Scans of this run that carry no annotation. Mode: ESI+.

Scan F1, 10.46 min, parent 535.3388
50.943 (9), 135.051 (9), 282.280 (100), 283.281 (15), 299.306 (42), 307.114 (11), 311.319 (10), 419.226 (12), 467.145 (9), 533.388 (22)

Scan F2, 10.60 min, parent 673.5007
119.083 (38), 184.892 (15), 225.090 (16), 252.100 (13), 254.076 (13), 335.225 (30), 342.320 (17), 385.285 (16), 671.486 (18), 673.501 (100)

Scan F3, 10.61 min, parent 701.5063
113.073 (10), 175.132 (14), 181.048 (15), 244.231 (9), 320.149 (13), 421.248 (8), 589.381 (8), 605.540 (26), 640.457 (9), 701.507 (100)

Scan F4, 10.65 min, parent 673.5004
87.039 (26), 301.269 (15), 333.206 (24), 335.224 (19), 391.246 (29), 619.387 (16), 670.613 (19), 670.653 (17), 671.481 (100), 673.500 (61)

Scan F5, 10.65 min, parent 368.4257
162.047 (9), 176.071 (13), 189.113 (9), 230.134 (10), 254.136 (9), 268.261 (11), 283.153 (9), 324.323 (28), 331.147 (11), 368.426 (100)

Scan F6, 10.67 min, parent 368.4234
82.942 (11), 91.053 (13), 97.105 (13), 135.935 (10), 148.111 (11), 179.176 (10), 213.217 (14), 264.265 (10), 324.329 (35), 368.425 (100)

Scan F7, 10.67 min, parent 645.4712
99.078 (15), 114.134 (13), 209.067 (13), 209.090 (13), 209.147 (13), 253.072 (26), 327.191 (14), 333.199 (18), 517.307 (16), 645.464 (100)

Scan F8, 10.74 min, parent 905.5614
155.064 (15), 183.063 (17), 310.131 (17), 313.223 (16), 771.594 (17), 786.497 (15), 901.605 (21), 902.589 (43), 903.594 (39), 905.553 (100)

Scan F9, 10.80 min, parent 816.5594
184.071 (100), 281.103 (16), 305.102 (33), 323.112 (50), 379.175 (19), 380.182 (19), 453.246 (16), 813.558 (23), 814.548 (24), 816.560 (81)

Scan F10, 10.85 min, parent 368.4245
107.087 (9), 162.048 (8), 235.131 (8), 270.124 (8), 283.266 (8), 311.284 (8), 313.185 (8), 324.325 (18), 325.320 (13), 368.425 (100)

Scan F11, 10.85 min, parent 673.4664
87.041 (12), 117.090 (10), 280.086 (10), 333.204 (9), 339.282 (8), 449.211 (11), 561.340 (26), 562.341 (9), 671.488 (49), 673.466 (100)

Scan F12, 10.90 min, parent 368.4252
101.056 (7), 130.157 (7), 213.114 (7), 235.179 (6), 240.236 (7), 243.113 (7), 314.791 (8), 324.327 (24), 325.336 (11), 368.426 (100)

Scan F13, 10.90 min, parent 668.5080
207.098 (44), 233.080 (18), 235.097 (19), 261.077 (43), 279.086 (100), 280.088 (18), 297.095 (54), 309.273 (19), 311.291 (15), 409.217 (17)

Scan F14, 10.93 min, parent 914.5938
400.255 (17), 418.187 (20), 419.187 (22), 474.247 (21), 624.428 (17), 910.722 (27), 911.753 (23), 912.619 (20), 912.719 (28), 914.601 (100)

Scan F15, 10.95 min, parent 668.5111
137.092 (17), 233.080 (25), 235.096 (29), 261.075 (24), 279.086 (100), 280.095 (40), 297.098 (29), 333.206 (32), 389.229 (24), 666.602 (28)

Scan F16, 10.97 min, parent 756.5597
164.007 (12), 184.071 (100), 185.070 (13), 261.072 (16), 267.084 (15), 353.160 (23), 597.487 (13), 711.377 (18), 712.389 (21), 756.549 (27)

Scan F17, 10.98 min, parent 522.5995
151.095 (12), 249.160 (14), 284.261 (14), 298.347 (12), 426.958 (13), 436.424 (18), 455.290 (13), 481.300 (14), 519.392 (20), 522.600 (100)

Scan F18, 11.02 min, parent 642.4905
165.049 (22), 167.067 (22), 181.052 (24), 193.049 (86), 211.060 (100), 212.061 (49), 229.068 (92), 230.073 (30), 253.068 (49), 311.294 (20)

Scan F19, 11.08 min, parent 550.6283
124.077 (15), 176.066 (14), 180.097 (14), 184.076 (13), 264.139 (13), 280.167 (13), 296.294 (14), 310.300 (14), 474.396 (14), 550.625 (100)

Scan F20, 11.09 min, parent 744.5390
118.083 (14), 184.071 (24), 213.078 (14), 251.089 (37), 254.070 (14), 269.100 (18), 605.547 (32), 632.411 (16), 742.524 (68), 744.540 (100)

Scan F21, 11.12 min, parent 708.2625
216.925 (16), 647.311 (14), 647.450 (21), 648.452 (14), 667.239 (100), 668.244 (27), 669.237 (40), 670.232 (20), 670.261 (15), 706.607 (15)

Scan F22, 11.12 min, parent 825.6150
295.119 (41), 332.145 (40), 334.167 (100), 335.167 (43), 337.138 (32), 352.174 (99), 353.181 (40), 374.162 (80), 448.237 (41), 825.616 (28)

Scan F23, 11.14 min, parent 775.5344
164.004 (13), 184.075 (35), 251.085 (12), 307.091 (12), 381.152 (12), 463.219 (13), 633.598 (12), 693.996 (22), 773.635 (20), 775.535 (100)

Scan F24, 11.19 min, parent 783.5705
86.094 (11), 146.982 (9), 184.073 (100), 333.133 (7), 599.503 (12), 647.442 (9), 722.544 (8), 723.484 (11), 781.559 (9), 783.576 (16)

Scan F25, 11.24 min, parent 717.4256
151.110 (16), 184.074 (27), 311.291 (14), 441.219 (15), 497.279 (100), 498.280 (42), 577.522 (13), 605.553 (14), 647.450 (12), 717.427 (47)

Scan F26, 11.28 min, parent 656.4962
133.083 (14), 179.069 (45), 208.064 (21), 225.074 (100), 226.077 (17), 264.121 (23), 317.205 (15), 477.320 (21), 544.368 (16), 656.493 (51)

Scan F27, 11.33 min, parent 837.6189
300.183 (9), 318.168 (17), 328.154 (29), 346.165 (100), 347.163 (13), 364.176 (68), 365.185 (14), 476.306 (14), 778.601 (9), 833.536 (14)

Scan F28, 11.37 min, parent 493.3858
105.867 (12), 236.238 (15), 269.133 (30), 270.306 (12), 309.124 (17), 337.815 (12), 381.261 (100), 382.258 (24), 455.315 (13), 493.386 (89)

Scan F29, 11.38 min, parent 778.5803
229.116 (9), 577.505 (12), 661.464 (10), 661.613 (13), 663.395 (9), 694.005 (9), 723.480 (10), 775.533 (18), 776.537 (9), 778.579 (100)

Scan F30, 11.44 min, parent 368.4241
127.142 (4), 150.055 (4), 172.071 (4), 176.066 (5), 301.220 (5), 311.262 (4), 324.324 (14), 325.327 (4), 329.207 (4), 368.424 (100)

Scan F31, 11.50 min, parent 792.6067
68.950 (21), 164.002 (21), 175.136 (20), 184.073 (100), 232.223 (20), 605.550 (22), 606.556 (29), 789.551 (29), 790.540 (52), 790.604 (23)

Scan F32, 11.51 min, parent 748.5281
184.069 (13), 256.132 (11), 274.143 (14), 302.139 (10), 320.149 (100), 321.154 (17), 709.377 (26), 710.386 (12), 711.378 (9), 748.532 (17)

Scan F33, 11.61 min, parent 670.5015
176.063 (4), 276.119 (4), 316.112 (3), 334.125 (3), 446.250 (5), 447.255 (4), 558.378 (21), 559.385 (4), 667.616 (4), 670.500 (100)

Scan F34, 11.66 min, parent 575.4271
181.049 (4), 182.051 (4), 210.987 (4), 351.176 (11), 463.303 (42), 464.309 (8), 568.729 (4), 573.386 (6), 573.446 (4), 575.426 (100)

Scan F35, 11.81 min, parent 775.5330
174.138 (15), 184.072 (22), 190.113 (16), 265.065 (17), 301.189 (16), 693.990 (20), 772.624 (19), 773.547 (19), 773.625 (26), 775.532 (100)

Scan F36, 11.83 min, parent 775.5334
184.072 (47), 185.075 (19), 193.131 (18), 267.088 (24), 280.128 (18), 736.055 (20), 771.609 (32), 772.609 (44), 773.618 (17), 775.530 (100)

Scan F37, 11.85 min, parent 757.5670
184.071 (85), 223.062 (15), 224.068 (13), 355.071 (15), 371.098 (16), 403.239 (12), 516.380 (12), 623.460 (15), 645.448 (16), 757.571 (100)

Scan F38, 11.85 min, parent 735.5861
184.070 (45), 391.258 (100), 392.261 (26), 409.264 (18), 521.396 (54), 522.400 (16), 539.398 (19), 597.487 (18), 651.532 (17), 735.590 (17)

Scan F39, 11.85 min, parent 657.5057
118.088 (19), 165.093 (14), 209.161 (14), 237.098 (14), 319.220 (15), 321.228 (20), 339.284 (24), 347.258 (14), 490.250 (17), 657.506 (100)

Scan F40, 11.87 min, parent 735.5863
184.072 (31), 279.134 (24), 350.998 (10), 391.260 (100), 392.264 (15), 409.274 (15), 521.392 (42), 522.395 (14), 651.525 (17), 735.595 (26)

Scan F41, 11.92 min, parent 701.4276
267.061 (12), 281.041 (12), 361.145 (12), 512.275 (12), 605.539 (12), 632.478 (21), 645.368 (100), 646.367 (65), 647.370 (16), 647.378 (13)

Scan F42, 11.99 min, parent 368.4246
93.067 (6), 106.069 (6), 142.075 (5), 178.135 (6), 246.741 (7), 249.110 (5), 254.143 (6), 285.163 (7), 324.324 (12), 368.426 (100)

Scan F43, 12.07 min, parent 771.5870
159.148 (39), 217.087 (42), 265.072 (40), 267.085 (100), 268.089 (47), 285.095 (88), 307.081 (96), 325.090 (57), 341.161 (98), 453.286 (39)

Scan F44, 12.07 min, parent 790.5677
162.047 (7), 164.004 (6), 184.072 (100), 185.076 (12), 186.069 (5), 605.547 (14), 606.545 (7), 786.642 (8), 788.548 (6), 790.575 (10)

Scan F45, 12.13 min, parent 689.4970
147.015 (9), 195.064 (9), 240.058 (15), 353.117 (12), 410.033 (9), 466.247 (11), 577.375 (20), 578.377 (12), 619.594 (9), 689.492 (100)

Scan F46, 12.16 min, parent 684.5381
177.053 (14), 221.044 (24), 239.055 (100), 240.058 (23), 295.126 (14), 313.125 (13), 351.181 (13), 425.256 (16), 577.364 (11), 682.597 (13)

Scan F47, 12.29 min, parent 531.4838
99.044 (15), 181.812 (12), 184.116 (14), 190.965 (15), 259.120 (13), 261.982 (15), 468.366 (14), 469.558 (13), 514.518 (12), 531.484 (100)

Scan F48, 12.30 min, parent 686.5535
169.050 (30), 179.067 (13), 195.062 (21), 197.081 (17), 221.046 (24), 223.057 (22), 239.054 (45), 240.059 (18), 241.069 (100), 297.136 (21)

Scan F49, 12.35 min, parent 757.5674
184.073 (100), 185.076 (27), 273.881 (10), 388.265 (12), 415.036 (10), 533.323 (13), 689.512 (12), 691.517 (13), 692.520 (11), 757.567 (61)

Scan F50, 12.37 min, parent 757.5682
146.980 (26), 175.147 (15), 184.071 (57), 281.283 (17), 432.373 (17), 573.485 (19), 692.516 (16), 698.493 (17), 755.659 (18), 757.572 (100)

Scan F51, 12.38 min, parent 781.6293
189.087 (14), 235.095 (16), 261.078 (26), 279.086 (100), 280.089 (16), 290.139 (16), 297.095 (72), 298.100 (20), 336.143 (42), 353.159 (48)

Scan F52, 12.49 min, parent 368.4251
85.099 (14), 98.030 (13), 104.005 (11), 208.107 (10), 213.109 (11), 253.142 (10), 291.268 (10), 324.326 (21), 325.343 (10), 368.424 (100)

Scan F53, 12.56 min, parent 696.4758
123.113 (10), 226.943 (10), 253.065 (11), 324.332 (10), 325.320 (11), 560.500 (100), 561.180 (10), 561.499 (57), 562.509 (14), 694.629 (43)

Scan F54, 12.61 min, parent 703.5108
166.110 (7), 194.130 (6), 254.073 (10), 277.091 (7), 325.197 (8), 382.264 (7), 509.319 (7), 561.508 (10), 639.493 (11), 703.514 (100)

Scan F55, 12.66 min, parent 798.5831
147.075 (11), 184.070 (10), 259.156 (9), 307.947 (10), 333.190 (9), 337.168 (9), 467.260 (9), 560.493 (25), 562.498 (16), 798.585 (100)

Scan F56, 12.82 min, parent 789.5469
124.086 (25), 181.050 (19), 184.073 (100), 185.077 (20), 258.145 (11), 297.095 (17), 304.154 (11), 330.141 (14), 786.608 (11), 789.553 (39)

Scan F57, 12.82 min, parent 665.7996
99.076 (19), 117.089 (45), 175.132 (100), 176.132 (23), 215.146 (35), 233.168 (25), 244.162 (30), 261.173 (27), 495.266 (22), 662.625 (22)

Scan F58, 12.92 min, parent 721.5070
87.039 (9), 184.072 (8), 495.276 (9), 551.327 (6), 605.551 (19), 607.383 (10), 663.460 (7), 685.435 (100), 685.542 (7), 686.438 (7)

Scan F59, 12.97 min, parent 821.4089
156.113 (11), 156.141 (12), 161.082 (12), 163.093 (17), 164.000 (20), 215.137 (12), 528.203 (12), 685.433 (100), 686.436 (63), 687.445 (24)

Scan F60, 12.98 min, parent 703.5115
80.896 (9), 322.168 (10), 495.263 (10), 551.328 (38), 591.383 (13), 592.401 (10), 607.391 (13), 663.446 (20), 701.406 (28), 703.512 (100)

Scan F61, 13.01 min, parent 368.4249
128.951 (8), 151.014 (13), 177.088 (15), 186.930 (10), 217.080 (11), 283.029 (10), 324.375 (10), 325.326 (12), 329.154 (8), 368.426 (100)

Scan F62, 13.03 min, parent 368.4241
80.944 (15), 107.967 (10), 148.084 (7), 176.067 (8), 189.075 (11), 286.763 (10), 324.332 (15), 325.331 (24), 335.841 (8), 368.424 (100)

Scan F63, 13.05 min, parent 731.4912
83.079 (9), 95.080 (9), 184.073 (21), 291.217 (9), 494.910 (9), 686.440 (100), 686.529 (9), 687.440 (90), 688.443 (33), 727.471 (11)

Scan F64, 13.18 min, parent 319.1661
107.060 (10), 213.109 (17), 236.104 (13), 237.112 (25), 238.108 (24), 278.141 (26), 279.138 (11), 300.221 (10), 304.132 (13), 319.166 (100)

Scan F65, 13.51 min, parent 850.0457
220.936 (9), 241.102 (11), 248.899 (10), 339.197 (10), 590.232 (9), 612.892 (10), 807.998 (100), 808.071 (19), 808.995 (38), 850.057 (13)

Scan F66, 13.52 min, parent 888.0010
156.075 (88), 208.971 (95), 306.852 (67), 381.987 (69), 437.067 (69), 617.922 (80), 626.978 (92), 700.122 (69), 738.305 (78), 843.984 (100)

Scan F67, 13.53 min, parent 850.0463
489.115 (12), 522.829 (12), 568.278 (18), 667.117 (12), 682.608 (12), 754.827 (13), 807.995 (100), 808.111 (13), 808.994 (14), 810.016 (18)

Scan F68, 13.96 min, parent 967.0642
162.052 (14), 176.063 (10), 412.028 (11), 530.163 (9), 573.812 (9), 581.888 (9), 618.846 (11), 654.968 (10), 922.005 (100), 923.010 (13)

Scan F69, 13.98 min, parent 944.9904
140.063 (43), 195.097 (41), 308.009 (38), 483.849 (38), 561.254 (35), 577.050 (36), 606.110 (41), 687.149 (39), 810.740 (41), 944.992 (100)

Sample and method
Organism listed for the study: Homo sapiens
Mass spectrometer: maXis
Study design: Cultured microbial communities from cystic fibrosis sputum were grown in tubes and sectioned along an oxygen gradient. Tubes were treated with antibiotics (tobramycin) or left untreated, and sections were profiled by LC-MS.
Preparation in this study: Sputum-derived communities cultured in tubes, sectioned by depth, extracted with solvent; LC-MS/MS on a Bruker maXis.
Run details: treatment: untreated; material: sputum culture section
Study: 3D WinCF Tubes
